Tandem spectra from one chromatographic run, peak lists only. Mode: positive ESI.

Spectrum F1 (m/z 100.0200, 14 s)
m/z 56.050 = 33; 56.965 = 62; 58.954 = 104; 58.998 = 715; 59.999 = 53; 72.045 = 25; 77.009 = 524; 78.009 = 36; 82.014 = 999; 83.014 = 61; 95.019 = 93.

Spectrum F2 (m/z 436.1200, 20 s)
m/z 70.066 = 75; 72.081 = 88; 112.086 = 67; 114.103 = 66; 169.097 = 96; 201.070 = 58; 254.263 = 54; 436.123 = 999.

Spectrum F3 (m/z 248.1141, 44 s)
m/z 84.960 = 136; 119.897 = 14; 128.125 = 14; 174.901 = 56; 190.818 = 14; 192.911 = 122; 210.921 = 62; 215.081 = 31; 217.096 = 51; 220.906 = 56; 230.103 = 180; 238.916 = 24; 248.115 = 999.

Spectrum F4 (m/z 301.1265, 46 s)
m/z 72.912 = 53; 75.041 = 63; 86.097 = 86; 153.079 = 122; 301.125 = 999.

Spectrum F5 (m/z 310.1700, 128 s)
m/z 86.092 = 50; 128.043 = 51; 197.089 = 554; 211.054 = 65; 310.174 = 999.

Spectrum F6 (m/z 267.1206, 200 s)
m/z 91.910 = 57; 107.049 = 61; 107.086 = 80; 145.066 = 70; 147.081 = 75; 164.137 = 68; 175.148 = 62; 207.101 = 98; 221.117 = 90; 249.091 = 77; 267.121 = 999.

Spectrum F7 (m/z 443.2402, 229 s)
m/z 53.047 = 39; 67.054 = 38; 69.070 = 64; 74.087 = 43; 81.070 = 100; 90.968 = 61; 93.070 = 58; 99.081 = 106; 107.086 = 93; 121.101 = 49; 173.096 = 48; 200.086 = 51; 201.126 = 60; 275.726 = 65; 443.238 = 999.

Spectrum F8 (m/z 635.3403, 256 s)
m/z 143.160 = 11; 148.073 = 163; 202.084 = 342; 204.064 = 142; 206.079 = 172; 220.782 = 14; 260.909 = 13; 327.169 = 108; 331.163 = 999; 332.167 = 77; 623.139 = 15.

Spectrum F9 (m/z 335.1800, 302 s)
m/z 79.093 = 56; 87.045 = 59; 95.086 = 57; 106.901 = 53; 133.102 = 74; 271.206 = 105; 289.217 = 73; 335.184 = 999.

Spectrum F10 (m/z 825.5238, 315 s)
m/z 413.266 = 148; 414.269 = 23; 435.248 = 999; 436.251 = 113.

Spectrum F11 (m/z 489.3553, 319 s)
m/z 52.913 = 382; 86.097 = 815; 107.086 = 615; 109.101 = 999; 121.101 = 890; 127.848 = 503; 147.104 = 497; 147.116 = 544; 153.029 = 533; 155.830 = 554; 187.019 = 674; 233.876 = 547; 284.317 = 528; 382.079 = 630.

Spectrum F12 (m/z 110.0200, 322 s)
m/z 55.055 = 14; 67.055 = 141; 69.071 = 25; 72.938 = 35; 77.999 = 101; 81.070 = 33; 86.007 = 32; 87.004 = 999; 88.004 = 57; 90.948 = 18; 96.009 = 88; 97.010 = 43.

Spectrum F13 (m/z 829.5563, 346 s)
m/z 107.001 = 21; 293.014 = 27; 435.247 = 88; 436.252 = 140; 437.264 = 999; 438.268 = 126; 438.871 = 24; 480.060 = 24; 578.519 = 26; 613.012 = 25; 689.241 = 27.

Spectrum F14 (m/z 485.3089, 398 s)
m/z 83.902 = 17; 186.156 = 18; 286.040 = 19; 419.422 = 19; 485.306 = 999.

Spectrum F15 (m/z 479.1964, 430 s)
m/z 343.222 = 999; 344.225 = 102; 437.303 = 187; 438.305 = 100.

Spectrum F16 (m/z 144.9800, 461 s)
m/z 62.930 = 186; 103.956 = 130; 121.966 = 999; 122.970 = 13; 144.982 = 58.

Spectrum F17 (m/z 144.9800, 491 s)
m/z 62.930 = 190; 103.956 = 134; 121.966 = 999; 144.982 = 62.

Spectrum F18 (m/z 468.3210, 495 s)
m/z 172.050 = 78; 173.057 = 26; 217.905 = 23; 319.261 = 231; 468.321 = 999.

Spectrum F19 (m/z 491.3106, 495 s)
m/z 90.977 = 94; 341.244 = 250; 342.250 = 38; 473.033 = 27; 491.312 = 999.

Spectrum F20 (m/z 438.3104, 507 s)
m/z 125.082 = 56; 218.090 = 64; 266.079 = 76; 289.250 = 127; 438.311 = 999.

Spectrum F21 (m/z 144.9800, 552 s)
m/z 62.929 = 185; 103.956 = 134; 121.966 = 999; 144.982 = 55.

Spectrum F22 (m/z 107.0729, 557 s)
m/z 74.012 = 55; 80.078 = 57; 107.073 = 999.

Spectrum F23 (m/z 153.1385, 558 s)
m/z 58.038 = 11; 70.958 = 20; 78.946 = 13; 88.004 = 83; 89.002 = 126; 90.001 = 15; 97.010 = 23; 98.007 = 67; 100.014 = 54; 101.011 = 17; 112.018 = 20; 117.960 = 27; 135.970 = 18; 140.975 = 21; 153.139 = 999.

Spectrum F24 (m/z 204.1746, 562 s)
m/z 71.003 = 33; 113.964 = 380; 129.065 = 33; 131.975 = 177; 204.175 = 999.

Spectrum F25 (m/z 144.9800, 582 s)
m/z 62.930 = 174; 103.956 = 117; 121.966 = 999; 122.970 = 10; 144.982 = 64.

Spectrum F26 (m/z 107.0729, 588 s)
m/z 101.881 = 44; 107.073 = 999.

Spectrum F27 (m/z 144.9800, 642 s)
m/z 62.929 = 183; 80.940 = 11; 103.956 = 123; 121.966 = 999; 144.982 = 64.

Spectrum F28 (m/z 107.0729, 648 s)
m/z 51.274 = 38; 53.598 = 43; 69.255 = 44; 78.464 = 46; 81.621 = 49; 103.470 = 46; 104.787 = 46; 107.073 = 999.

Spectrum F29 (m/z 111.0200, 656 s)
m/z 69.045 = 999; 69.906 = 203; 70.065 = 300; 88.004 = 286.

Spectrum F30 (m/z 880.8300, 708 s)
m/z 64.978 = 443; 90.977 = 94; 91.914 = 42; 112.152 = 35; 121.142 = 42; 158.964 = 62; 200.952 = 999; 201.014 = 45; 207.132 = 41; 221.884 = 49; 226.952 = 89; 321.039 = 44; 324.234 = 45; 329.241 = 46; 336.927 = 218; 369.356 = 44; 369.717 = 54; 404.918 = 52; 412.673 = 55.

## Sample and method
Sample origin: Rattus norvegicus
Acquired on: Q Exactive
Preparation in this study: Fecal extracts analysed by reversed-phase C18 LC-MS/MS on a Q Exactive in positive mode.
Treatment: control diet
Setting: chronic disruption of rhythms
Material: feces
Project: ONR Primary - Rat - fecal
Accession: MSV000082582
